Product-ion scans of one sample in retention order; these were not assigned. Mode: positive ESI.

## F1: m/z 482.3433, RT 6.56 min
mass_to_charge = { 47.981, 104.107, 123.050, 124.999, 129.062, 134.084, 166.062, 184.074, 185.078, 236.974, 314.267, 314.878, 384.703, 388.228, 445.121, 453.306, 464.290, 480.344 };
i = { 10, 65, 12, 34, 8, 9, 8, 100, 9, 8, 10, 9, 9, 8, 8, 9, 10, 19 };

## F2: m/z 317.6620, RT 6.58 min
mass_to_charge = { 104.106, 112.991, 152.987, 167.039, 170.994, 171.996, 180.960, 184.071, 189.003, 198.966, 207.016, 210.968, 216.031, 233.147, 248.136, 261.153, 270.162, 312.992 };
i = { 80, 33, 48, 41, 69, 32, 37, 71, 100, 37, 27, 30, 30, 30, 31, 44, 40, 58 };

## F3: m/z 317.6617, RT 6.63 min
mass_to_charge = { 112.998, 152.986, 155.001, 158.101, 170.996, 177.010, 185.072, 189.009, 191.024, 197.109, 222.019, 235.090, 261.155, 264.056, 269.756, 291.111, 314.151, 314.966 };
i = { 92, 95, 55, 65, 93, 65, 54, 55, 57, 63, 61, 63, 71, 55, 56, 57, 100, 64 };

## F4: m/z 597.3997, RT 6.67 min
mass_to_charge = { 104.105, 124.999, 133.087, 184.073, 185.077, 227.200, 228.204 };
i = { 5, 6, 8, 79, 17, 100, 12 };

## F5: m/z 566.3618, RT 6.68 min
mass_to_charge = { 125.001, 184.072, 211.073, 227.202, 454.250, 482.322, 543.303 };
i = { 5, 100, 4, 14, 4, 4, 5 };

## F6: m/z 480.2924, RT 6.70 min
mass_to_charge = { 104.107, 112.074, 133.070, 148.059, 184.075, 219.096, 260.152, 268.046, 278.069, 308.299, 309.295, 337.204, 339.287, 340.292, 345.194, 395.042, 457.845, 463.271 };
i = { 47, 13, 13, 12, 43, 13, 13, 13, 13, 44, 14, 12, 100, 23, 13, 13, 12, 16 };

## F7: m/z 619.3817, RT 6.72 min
mass_to_charge = { 104.107, 165.094, 184.074, 222.010, 283.019, 305.030, 319.219, 320.253, 337.133, 350.911, 351.161, 356.202, 368.052, 451.755, 477.300, 508.404, 559.291, 561.319 };
i = { 18, 11, 100, 11, 10, 11, 10, 37, 11, 11, 17, 11, 12, 10, 16, 13, 20, 24 };

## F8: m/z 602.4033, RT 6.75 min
mass_to_charge = { 95.091, 104.106, 178.109, 184.073, 232.019, 283.113, 352.688, 395.271, 397.321, 419.314, 420.312, 469.256, 478.174, 543.306, 544.306, 545.294, 545.324, 573.149 };
i = { 10, 15, 10, 18, 9, 10, 12, 10, 13, 35, 11, 9, 9, 100, 41, 18, 14, 11 };

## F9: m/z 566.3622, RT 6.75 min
mass_to_charge = { 106.066, 184.073, 186.078, 227.196, 239.139, 253.195, 312.327, 313.172, 339.185, 344.318, 348.176, 459.222, 477.203, 477.230, 495.245, 534.847, 540.144, 547.225 };
i = { 8, 100, 7, 8, 9, 8, 7, 12, 7, 8, 8, 12, 8, 8, 8, 9, 8, 7 };

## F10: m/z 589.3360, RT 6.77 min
mass_to_charge = { 104.109, 153.163, 161.108, 165.086, 173.131, 184.074, 196.067, 236.098, 293.050, 332.195, 404.188, 483.187, 524.258, 526.298, 527.229, 528.207, 530.318, 574.383 };
i = { 63, 60, 51, 54, 49, 100, 83, 57, 49, 51, 51, 47, 46, 52, 47, 68, 44, 46 };

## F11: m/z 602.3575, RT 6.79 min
mass_to_charge = { 146.980, 184.073, 191.126, 229.036, 296.916, 311.219, 313.269, 329.151, 341.303, 343.143, 389.153, 419.311, 420.313, 428.212, 541.382, 543.304, 544.306, 545.316 };
i = { 16, 27, 7, 7, 7, 10, 7, 7, 13, 6, 8, 27, 14, 7, 7, 100, 38, 12 };

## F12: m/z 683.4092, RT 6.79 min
mass_to_charge = { 104.108, 155.006, 184.073, 197.115, 203.043, 286.090, 380.692, 461.774, 475.218, 487.282, 488.274, 501.320, 528.221, 546.351, 547.341, 547.372, 680.435, 681.431 };
i = { 16, 9, 100, 9, 8, 8, 9, 11, 9, 32, 8, 8, 9, 51, 10, 10, 9, 16 };

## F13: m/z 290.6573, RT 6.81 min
mass_to_charge = { 104.106, 112.991, 137.096, 139.030, 141.041, 147.041, 149.030, 167.037, 184.072, 192.950, 210.968, 227.200, 242.142, 244.019, 249.125, 283.129, 287.799, 289.157 };
i = { 88, 61, 31, 33, 30, 31, 35, 38, 56, 46, 65, 100, 31, 31, 33, 30, 32, 49 };

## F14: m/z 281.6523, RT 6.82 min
mass_to_charge = { 104.104, 124.999, 131.002, 136.933, 149.023, 150.024, 158.038, 162.940, 163.013, 172.954, 184.073, 185.076, 192.955, 198.968, 210.968, 236.985, 237.157, 240.035 };
i = { 29, 17, 22, 32, 32, 53, 32, 18, 24, 19, 100, 17, 27, 20, 23, 24, 18, 20 };

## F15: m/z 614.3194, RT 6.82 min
mass_to_charge = { 104.108, 132.101, 139.112, 190.007, 262.079, 387.169, 433.352, 452.054, 460.667, 465.235, 487.278, 488.281, 510.778, 546.351, 547.353, 549.217, 557.315, 612.374 };
i = { 75, 9, 9, 11, 11, 9, 9, 9, 10, 17, 100, 30, 10, 65, 28, 9, 19, 9 };

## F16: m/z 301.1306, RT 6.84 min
mass_to_charge = { 104.107, 105.115, 112.992, 125.001, 136.930, 138.965, 139.030, 149.014, 164.942, 172.950, 180.959, 182.955, 184.073, 192.956, 199.073, 210.967, 222.143, 291.053 };
i = { 53, 25, 37, 32, 59, 25, 42, 27, 22, 58, 58, 26, 100, 27, 23, 42, 22, 24 };

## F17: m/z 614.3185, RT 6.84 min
mass_to_charge = { 104.109, 105.115, 184.072, 329.213, 335.121, 343.007, 415.715, 433.337, 441.252, 453.329, 475.305, 487.280, 488.282, 546.354, 547.354, 557.324, 573.284, 611.452 };
i = { 37, 18, 35, 22, 25, 19, 19, 23, 26, 20, 22, 100, 24, 49, 28, 37, 34, 19 };

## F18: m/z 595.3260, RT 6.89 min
mass_to_charge = { 104.106, 128.958, 139.032, 143.136, 145.100, 158.074, 184.073, 185.078, 206.151, 308.291, 339.294, 453.315, 454.327, 464.351, 507.362, 524.350, 557.381, 592.367 };
i = { 10, 8, 9, 8, 9, 8, 100, 16, 8, 12, 10, 46, 18, 8, 8, 7, 8, 11 };

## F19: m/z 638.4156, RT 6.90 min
mass_to_charge = { 123.083, 164.072, 183.147, 184.074, 184.826, 185.075, 186.070, 227.212, 357.732, 359.892, 537.127, 550.333, 553.293, 576.339, 635.424, 636.376, 636.406 };
i = { 5, 4, 5, 100, 4, 9, 5, 4, 6, 4, 5, 4, 4, 4, 4, 6, 5 };

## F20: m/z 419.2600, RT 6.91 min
mass_to_charge = { 133.097, 138.138, 142.060, 149.100, 171.069, 179.108, 183.028, 184.128, 220.935, 248.162, 293.137, 308.138, 333.159, 345.126, 350.948, 362.199, 371.151, 393.678 };
i = { 57, 53, 100, 53, 77, 51, 56, 56, 50, 60, 86, 58, 50, 53, 50, 49, 50, 50 };

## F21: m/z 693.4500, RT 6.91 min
mass_to_charge = { 184.074, 185.078, 185.853, 186.078, 249.151, 253.128, 288.932, 342.300, 371.189, 381.194, 381.264, 415.176, 464.366, 465.336, 513.360, 551.258, 690.417, 691.455 };
i = { 100, 7, 7, 7, 6, 6, 6, 11, 6, 7, 6, 8, 8, 7, 10, 7, 10, 7 };

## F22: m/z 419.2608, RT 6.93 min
mass_to_charge = { 112.080, 134.105, 157.100, 158.989, 184.079, 209.132, 219.217, 221.042, 235.136, 271.078, 276.184, 309.047, 317.160, 322.313, 337.008, 345.230, 353.193, 371.211 };
i = { 55, 59, 59, 55, 56, 59, 54, 52, 86, 59, 63, 59, 62, 66, 61, 56, 100, 64 };

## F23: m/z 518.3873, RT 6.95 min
mass_to_charge = { 104.106, 105.111, 132.102, 184.075, 232.158, 323.693, 366.110, 366.659, 367.700, 386.657, 445.776, 473.293, 479.318, 480.306, 490.771, 492.377, 492.383, 510.398 };
i = { 100, 17, 28, 12, 7, 7, 6, 7, 8, 8, 7, 27, 12, 9, 7, 7, 10, 15 };

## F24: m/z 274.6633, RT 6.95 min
mass_to_charge = { 104.107, 105.117, 112.991, 125.000, 136.124, 136.932, 139.034, 154.942, 162.944, 184.071, 192.953, 210.964, 226.021, 228.975, 236.979, 244.021, 254.991, 258.044 };
i = { 100, 16, 22, 15, 16, 17, 21, 39, 37, 74, 26, 21, 24, 30, 15, 29, 26, 15 };

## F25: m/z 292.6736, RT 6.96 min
mass_to_charge = { 104.107, 112.992, 118.924, 160.011, 162.949, 167.042, 172.950, 180.956, 184.072, 192.953, 207.999, 210.963, 228.974, 247.166, 254.992, 274.727, 275.172, 284.178 };
i = { 33, 22, 13, 14, 27, 14, 15, 24, 100, 16, 18, 29, 15, 13, 28, 14, 23, 24 };

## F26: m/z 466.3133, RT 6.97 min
mass_to_charge = { 155.008, 294.314, 295.317, 312.324, 313.329, 392.292 };
i = { 13, 100, 30, 25, 7, 6 };

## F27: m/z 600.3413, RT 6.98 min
mass_to_charge = { 104.106, 160.049, 184.072, 200.101, 205.127, 233.117, 355.281, 359.152, 370.215, 378.714, 407.229, 451.250, 452.244, 473.300, 474.303, 532.370, 533.376, 544.300 };
i = { 28, 11, 10, 11, 10, 9, 10, 12, 10, 10, 9, 26, 12, 100, 18, 46, 25, 16 };

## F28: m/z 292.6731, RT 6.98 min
mass_to_charge = { 104.105, 136.931, 154.938, 159.118, 162.945, 172.949, 180.961, 182.993, 184.071, 192.958, 198.969, 210.967, 228.977, 229.979, 230.200, 236.979, 240.034, 275.175 };
i = { 27, 43, 50, 17, 16, 19, 25, 19, 49, 100, 18, 76, 43, 17, 20, 19, 22, 17 };

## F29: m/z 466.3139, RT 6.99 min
mass_to_charge = { 155.011, 294.315, 295.317, 312.325, 313.330 };
i = { 7, 100, 19, 20, 7 };

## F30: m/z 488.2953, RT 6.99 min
mass_to_charge = { 110.062, 120.967, 145.999, 176.993, 177.996, 181.084, 184.075, 195.001, 201.037, 270.171, 365.295, 427.257, 428.253, 432.303, 445.267, 446.267, 447.269, 462.236 };
i = { 4, 5, 5, 53, 7, 4, 12, 8, 4, 4, 7, 10, 7, 5, 100, 26, 7, 6 };

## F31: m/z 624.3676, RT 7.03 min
mass_to_charge = { 104.103, 175.061, 184.073, 185.118, 191.104, 218.128, 341.305, 357.691, 365.155, 386.708, 436.709, 441.318, 479.344, 508.726, 569.321, 604.401, 621.422, 622.406 };
i = { 7, 5, 100, 5, 10, 5, 11, 6, 6, 6, 6, 14, 5, 7, 7, 8, 7, 6 };

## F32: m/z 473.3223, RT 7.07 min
mass_to_charge = { 134.998, 135.079, 175.148, 184.070, 187.002, 196.099, 199.157, 209.094, 211.032, 215.142, 227.959, 317.205, 339.320, 361.120, 363.248, 363.283, 402.280, 453.221 };
i = { 46, 41, 45, 100, 41, 49, 42, 40, 47, 53, 47, 43, 43, 49, 49, 41, 41, 42 };

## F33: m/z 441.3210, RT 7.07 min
mass_to_charge = { 119.086, 123.116, 137.129, 161.130, 173.094, 175.108, 184.070, 187.143, 201.123, 203.136, 211.149, 241.195, 243.177, 271.173, 297.118, 352.220, 401.156, 401.303 };
i = { 39, 100, 55, 41, 45, 46, 82, 62, 66, 39, 68, 54, 45, 57, 41, 39, 42, 88 };

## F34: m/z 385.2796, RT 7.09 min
mass_to_charge = { 119.084, 122.060, 125.000, 135.118, 155.088, 159.038, 159.119, 178.998, 184.069, 185.012, 185.064, 185.993, 187.026, 237.001, 240.090, 305.147, 345.251, 354.970 };
i = { 69, 71, 65, 64, 100, 83, 95, 62, 70, 94, 86, 64, 75, 75, 69, 75, 74, 81 };

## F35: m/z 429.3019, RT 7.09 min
mass_to_charge = { 95.085, 108.090, 146.099, 147.075, 148.119, 151.100, 161.093, 184.075, 201.170, 211.145, 212.106, 223.153, 235.062, 301.228, 312.987, 318.927, 363.297, 373.292 };
i = { 76, 49, 51, 66, 59, 50, 56, 100, 53, 51, 47, 47, 47, 51, 51, 50, 53, 46 };

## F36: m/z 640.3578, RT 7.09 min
mass_to_charge = { 125.004, 129.055, 184.074, 185.077, 216.128, 237.142, 244.959, 249.150, 259.137, 341.302, 341.350, 342.303, 355.293, 421.273, 505.380, 583.335, 585.310, 638.431 };
i = { 7, 7, 97, 31, 7, 7, 7, 7, 7, 100, 7, 25, 7, 7, 7, 13, 7, 7 };

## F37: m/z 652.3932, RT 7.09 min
mass_to_charge = { 179.105, 180.011, 184.072, 185.073, 194.095, 230.982, 252.074, 257.187, 303.200, 341.221, 469.351, 470.358, 471.339, 484.793, 495.304, 591.296, 595.334, 650.453 };
i = { 6, 7, 100, 11, 7, 7, 6, 6, 7, 6, 19, 8, 7, 6, 6, 9, 22, 6 };

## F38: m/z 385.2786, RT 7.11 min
mass_to_charge = { 92.058, 104.107, 109.098, 117.079, 125.004, 130.049, 145.974, 163.013, 163.069, 164.087, 166.066, 184.069, 201.978, 218.892, 225.179, 265.098, 295.237, 305.202 };
i = { 84, 83, 70, 94, 84, 100, 67, 99, 80, 96, 80, 70, 86, 71, 84, 70, 74, 71 };

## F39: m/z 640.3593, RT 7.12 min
mass_to_charge = { 125.002, 144.066, 159.111, 184.072, 185.073, 206.057, 272.153, 341.303, 341.348, 342.305, 343.307, 348.948, 395.139, 411.126, 526.327, 555.325, 606.434, 638.438 };
i = { 5, 6, 5, 100, 13, 6, 6, 58, 6, 17, 7, 6, 6, 6, 8, 6, 6, 13 };

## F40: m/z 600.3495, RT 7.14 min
mass_to_charge = { 104.112, 124.996, 184.073, 185.075, 203.055, 257.188, 262.923, 290.084, 291.091, 321.217, 364.157, 420.306, 438.319, 439.324, 453.042, 556.369, 563.333, 598.357 };
i = { 20, 24, 44, 25, 33, 23, 29, 77, 32, 24, 21, 33, 100, 23, 22, 20, 21, 25 };

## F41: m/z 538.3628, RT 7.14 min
mass_to_charge = { 104.105, 105.109, 155.005, 157.062, 172.104, 184.074, 185.077, 204.957, 234.146, 258.109, 285.149, 355.318, 356.323, 407.186, 437.267, 438.272, 469.346, 497.317 };
i = { 12, 7, 12, 8, 8, 73, 16, 8, 8, 10, 12, 12, 9, 8, 100, 33, 9, 9 };

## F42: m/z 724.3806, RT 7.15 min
mass_to_charge = { 151.079, 184.073, 185.074, 199.098, 255.121, 267.273, 271.124, 273.137, 283.014, 354.303, 355.313, 537.381, 538.383, 539.394, 540.408, 720.431, 721.433, 722.476 };
i = { 13, 100, 16, 20, 16, 15, 12, 14, 15, 23, 16, 55, 21, 92, 28, 13, 12, 14 };

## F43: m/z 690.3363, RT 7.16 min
mass_to_charge = { 184.073, 207.998, 337.068, 443.250, 483.375, 505.349, 506.358, 507.351, 507.393, 554.338, 554.367, 603.330, 604.328, 605.325, 629.343, 630.351, 637.303, 688.413 };
i = { 61, 81, 7, 11, 11, 100, 28, 7, 10, 9, 9, 78, 18, 8, 38, 12, 9, 28 };

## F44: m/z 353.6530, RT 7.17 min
mass_to_charge = { 104.108, 123.070, 143.067, 152.981, 170.994, 184.072, 189.004, 199.028, 241.976, 275.173, 284.062, 284.180, 285.160, 292.690, 293.187, 304.186, 336.067, 336.278 };
i = { 53, 46, 47, 53, 100, 64, 82, 63, 52, 94, 50, 51, 49, 54, 51, 52, 52, 53 };

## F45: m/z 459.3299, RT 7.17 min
mass_to_charge = { 107.088, 157.099, 161.136, 175.143, 225.171, 229.135, 244.182, 303.233, 310.915, 311.241, 319.138, 321.224, 361.204, 385.332, 399.285, 400.294, 401.295, 427.369 };
i = { 21, 27, 17, 17, 13, 16, 13, 13, 14, 19, 13, 16, 12, 14, 100, 24, 19, 12 };

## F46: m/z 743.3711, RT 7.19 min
mass_to_charge = { 125.059, 143.066, 184.073, 199.096, 206.958, 226.942, 267.263, 341.300, 459.123, 483.368, 484.372, 485.369, 544.300, 554.356, 568.773, 569.295, 625.436, 685.380 };
i = { 11, 7, 19, 10, 4, 9, 7, 12, 6, 100, 33, 4, 4, 6, 5, 4, 5, 4 };

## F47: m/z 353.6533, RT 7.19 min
mass_to_charge = { 166.060, 170.999, 172.956, 184.076, 189.009, 195.965, 207.015, 223.962, 257.085, 275.177, 275.784, 284.142, 284.182, 286.182, 292.694, 296.055, 304.185, 335.019 };
i = { 46, 50, 46, 53, 90, 49, 90, 72, 46, 91, 45, 43, 100, 43, 80, 51, 44, 51 };

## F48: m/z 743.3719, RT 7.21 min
mass_to_charge = { 119.088, 143.072, 184.071, 199.097, 208.003, 217.105, 249.254, 311.145, 341.308, 361.305, 367.253, 393.251, 483.365, 484.370, 485.374, 491.679, 644.430 };
i = { 4, 5, 17, 7, 4, 4, 4, 5, 5, 4, 4, 4, 100, 29, 6, 6, 4 };

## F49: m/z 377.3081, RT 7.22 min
mass_to_charge = { 91.055, 107.087, 109.103, 123.118, 135.115, 137.130, 141.066, 149.131, 157.101, 158.104, 158.960, 159.118, 176.150, 177.158, 192.896, 197.133, 244.019, 293.224 };
i = { 13, 19, 23, 22, 19, 15, 12, 13, 100, 54, 13, 47, 15, 12, 15, 18, 12, 13 };

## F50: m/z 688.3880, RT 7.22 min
mass_to_charge = { 184.074, 208.000, 269.167, 297.969, 311.247, 317.209, 406.158, 483.368, 503.366, 505.345, 506.344, 603.331, 607.268, 623.555, 627.361, 629.346, 630.344, 686.404 };
i = { 100, 30, 19, 19, 17, 21, 23, 22, 28, 44, 27, 27, 19, 19, 25, 56, 25, 25 };

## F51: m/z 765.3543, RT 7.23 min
mass_to_charge = { 158.967, 184.072, 199.093, 243.079, 276.154, 283.020, 284.015, 322.269, 324.098, 325.120, 326.097, 342.317, 467.364, 469.289, 505.350, 506.358, 511.117, 651.452 };
i = { 40, 100, 27, 25, 31, 64, 23, 39, 28, 27, 23, 23, 30, 25, 64, 29, 27, 24 };

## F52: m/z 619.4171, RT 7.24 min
mass_to_charge = { 139.110, 159.118, 184.073, 185.076, 223.100, 225.092, 307.129, 309.110, 342.123, 467.227, 480.352, 487.281, 507.318, 555.448, 558.324, 609.316, 617.386, 617.440 };
i = { 8, 9, 100, 10, 8, 8, 8, 10, 8, 8, 9, 9, 8, 8, 9, 8, 16, 11 };

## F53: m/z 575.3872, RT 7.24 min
mass_to_charge = { 137.134, 173.131, 241.118, 260.151, 309.208, 310.122, 329.151, 377.310, 391.312, 437.296, 459.793, 468.255, 477.295, 491.353, 515.315, 516.327, 572.214, 573.375 };
i = { 27, 38, 31, 28, 35, 30, 35, 28, 29, 28, 31, 31, 38, 29, 61, 43, 30, 100 };

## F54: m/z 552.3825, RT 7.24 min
mass_to_charge = { 96.020, 122.096, 163.074, 184.073, 185.078, 211.105, 225.069, 237.072, 252.163, 270.040, 297.214, 313.273, 335.180, 418.679, 424.789, 425.179, 509.283, 513.352 };
i = { 8, 8, 8, 100, 16, 7, 9, 7, 8, 7, 7, 8, 7, 9, 11, 9, 7, 8 };

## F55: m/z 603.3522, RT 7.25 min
mass_to_charge = { 104.106, 111.077, 155.177, 169.101, 184.071, 189.057, 212.060, 216.069, 313.263, 441.275, 445.268, 447.282, 449.764, 473.351, 489.194, 514.958, 526.927, 557.768 };
i = { 100, 52, 39, 41, 56, 43, 46, 52, 40, 44, 44, 63, 43, 42, 42, 42, 41, 40 };

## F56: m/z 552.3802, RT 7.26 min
mass_to_charge = { 107.050, 127.047, 133.088, 167.980, 173.079, 183.120, 184.075, 185.113, 195.131, 213.055, 331.187, 339.291, 354.308, 369.680, 396.689, 423.223, 456.343, 497.305 };
i = { 13, 11, 11, 11, 11, 12, 100, 11, 10, 16, 15, 16, 12, 11, 15, 13, 10, 10 };

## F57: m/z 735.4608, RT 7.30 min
mass_to_charge = { 133.089, 154.999, 158.961, 184.073, 185.069, 281.078, 289.132, 351.176, 464.131, 473.755, 497.293, 534.429, 550.419, 648.293, 664.486, 673.401, 733.431, 733.627 };
i = { 17, 17, 18, 100, 17, 17, 20, 17, 17, 18, 17, 19, 17, 17, 17, 18, 23, 19 };

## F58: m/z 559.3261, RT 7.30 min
mass_to_charge = { 140.966, 155.093, 184.075, 199.034, 206.055, 220.930, 227.059, 235.018, 244.982, 264.196, 288.921, 300.904, 339.839, 375.181, 460.276, 517.314, 556.398, 557.381 };
i = { 57, 55, 100, 48, 48, 69, 48, 44, 44, 43, 49, 45, 44, 59, 48, 48, 46, 46 };

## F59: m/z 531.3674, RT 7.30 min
mass_to_charge = { 104.114, 192.006, 197.135, 237.109, 247.164, 274.168, 285.106, 293.064, 299.036, 309.145, 339.289, 435.309, 447.203, 459.252, 460.261, 473.305, 496.822, 529.334 };
i = { 33, 48, 32, 29, 34, 37, 30, 32, 34, 34, 40, 32, 32, 100, 36, 64, 30, 33 };

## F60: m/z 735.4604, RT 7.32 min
mass_to_charge = { 158.963, 159.119, 184.073, 186.081, 189.077, 227.053, 290.213, 312.172, 341.311, 430.998, 437.142, 497.257, 503.257, 531.387, 631.389, 678.316, 679.360, 733.400 };
i = { 31, 17, 100, 17, 18, 22, 19, 17, 20, 17, 17, 26, 18, 17, 19, 17, 19, 24 };

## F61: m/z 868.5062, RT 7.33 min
mass_to_charge = { 184.075, 185.075, 226.948, 337.129, 438.362, 447.885, 450.314, 559.283, 580.399, 585.262, 680.417, 765.384, 850.543, 864.524, 865.552, 865.588, 866.515, 866.573 };
i = { 100, 22, 14, 16, 15, 15, 16, 15, 14, 14, 15, 19, 14, 14, 26, 22, 23, 21 };

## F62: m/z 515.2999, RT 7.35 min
mass_to_charge = { 119.082, 133.058, 146.986, 179.108, 209.019, 229.039, 285.237, 292.993, 301.101, 357.221, 371.680, 375.130, 386.079, 421.355, 459.222, 469.221, 478.235, 484.308 };
i = { 75, 88, 85, 87, 81, 100, 77, 72, 85, 84, 70, 84, 78, 70, 81, 83, 70, 80 };

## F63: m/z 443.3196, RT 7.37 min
mass_to_charge = { 107.089, 121.106, 137.097, 151.070, 160.125, 166.103, 169.104, 182.093, 184.072, 184.118, 214.163, 215.032, 247.201, 283.153, 355.136, 363.268, 387.131, 399.234 };
i = { 64, 55, 100, 58, 61, 77, 59, 72, 58, 59, 56, 60, 66, 60, 56, 72, 55, 61 };

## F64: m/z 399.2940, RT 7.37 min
mass_to_charge = { 109.027, 113.068, 143.082, 144.026, 154.939, 158.971, 161.093, 162.991, 167.110, 173.092, 185.086, 264.225, 265.112, 267.209, 286.219, 347.137, 365.027, 384.130 };
i = { 72, 92, 70, 73, 91, 85, 78, 91, 76, 88, 100, 88, 81, 81, 81, 82, 97, 75 };

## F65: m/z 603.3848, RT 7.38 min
mass_to_charge = { 104.107, 137.055, 161.134, 184.071, 213.169, 215.126, 237.106, 264.031, 301.142, 314.106, 327.308, 376.867, 439.267, 445.275, 464.350, 488.286, 515.270, 569.386 };
i = { 60, 58, 74, 93, 59, 63, 70, 71, 79, 74, 77, 76, 60, 100, 65, 60, 62, 85 };

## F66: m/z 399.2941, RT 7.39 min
mass_to_charge = { 107.964, 109.102, 140.027, 175.072, 184.075, 203.057, 211.145, 217.103, 239.049, 251.093, 267.209, 294.175, 299.084, 301.180, 333.186, 339.309, 361.226, 363.310 };
i = { 74, 73, 100, 71, 69, 74, 62, 73, 73, 67, 85, 67, 69, 74, 79, 71, 85, 79 };

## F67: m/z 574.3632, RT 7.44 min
mass_to_charge = { 104.107, 146.977, 170.055, 176.050, 176.991, 184.075, 249.066, 269.066, 316.111, 362.028, 363.245, 369.335, 393.259, 397.219, 462.257, 515.309, 516.313, 517.313 };
i = { 54, 7, 7, 7, 7, 8, 6, 6, 8, 6, 6, 8, 9, 6, 7, 100, 41, 16 };

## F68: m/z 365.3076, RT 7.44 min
mass_to_charge = { 95.083, 109.102, 113.997, 129.069, 136.931, 153.025, 157.004, 157.100, 159.116, 183.114, 195.114, 197.125, 205.198, 211.143, 216.180, 225.980, 336.218, 338.042 };
i = { 36, 16, 13, 12, 15, 13, 13, 100, 42, 15, 13, 14, 12, 20, 15, 12, 14, 12 };

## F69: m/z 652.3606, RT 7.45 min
mass_to_charge = { 104.105, 109.067, 163.046, 184.071, 185.075, 201.116, 214.106, 267.270, 341.298, 354.299, 425.757, 442.743, 467.371, 468.380, 469.380, 540.410, 590.277, 649.471 };
i = { 13, 7, 7, 65, 14, 7, 11, 10, 9, 8, 8, 8, 100, 25, 17, 8, 7, 9 };

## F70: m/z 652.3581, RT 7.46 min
mass_to_charge = { 127.075, 184.072, 185.076, 191.178, 201.114, 265.248, 267.269, 339.206, 341.299, 421.260, 437.211, 449.351, 467.373, 468.373, 469.378, 539.399, 617.388, 650.438 };
i = { 8, 69, 12, 7, 20, 7, 19, 7, 14, 9, 6, 8, 100, 26, 9, 13, 6, 17 };

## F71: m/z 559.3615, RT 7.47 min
mass_to_charge = { 98.980, 129.981, 138.058, 157.097, 158.964, 184.071, 185.099, 224.117, 231.082, 288.933, 345.170, 355.262, 427.067, 468.297, 506.358, 546.292, 554.378, 557.809 };
i = { 80, 80, 76, 85, 82, 82, 82, 100, 83, 89, 76, 82, 76, 91, 97, 82, 76, 91 };

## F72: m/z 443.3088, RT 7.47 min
mass_to_charge = { 95.083, 123.120, 124.998, 126.034, 133.098, 135.118, 161.095, 169.096, 175.947, 184.071, 193.056, 212.146, 227.175, 238.093, 257.152, 269.184, 301.922, 339.261 };
i = { 34, 31, 49, 27, 30, 29, 29, 32, 31, 100, 28, 29, 29, 31, 33, 29, 27, 30 };

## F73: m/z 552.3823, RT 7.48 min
mass_to_charge = { 104.107, 124.998, 155.009, 181.028, 184.072, 184.115, 185.074, 242.055, 277.283, 295.306, 299.128, 364.300, 369.333, 370.333, 382.333, 387.248, 419.742, 534.377 };
i = { 59, 15, 10, 9, 100, 8, 15, 9, 14, 9, 8, 14, 83, 16, 12, 8, 9, 14 };

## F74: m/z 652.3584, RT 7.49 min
mass_to_charge = { 98.984, 99.091, 127.076, 157.084, 169.091, 184.072, 185.076, 223.102, 318.106, 341.306, 425.728, 436.767, 467.371, 468.373, 470.386, 597.357, 650.424, 650.507 };
i = { 6, 7, 6, 8, 6, 100, 17, 5, 5, 11, 6, 6, 61, 33, 11, 7, 9, 6 };

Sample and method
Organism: Acropora yongei
Mass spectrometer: maXis
Material: coral tissue extract
Method: C18 UPLC, positive ESI, maXis Q-TOF
Extract: 70% methanol
Dataset: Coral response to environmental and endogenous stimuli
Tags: coral, bleaching, growth, ontogeny
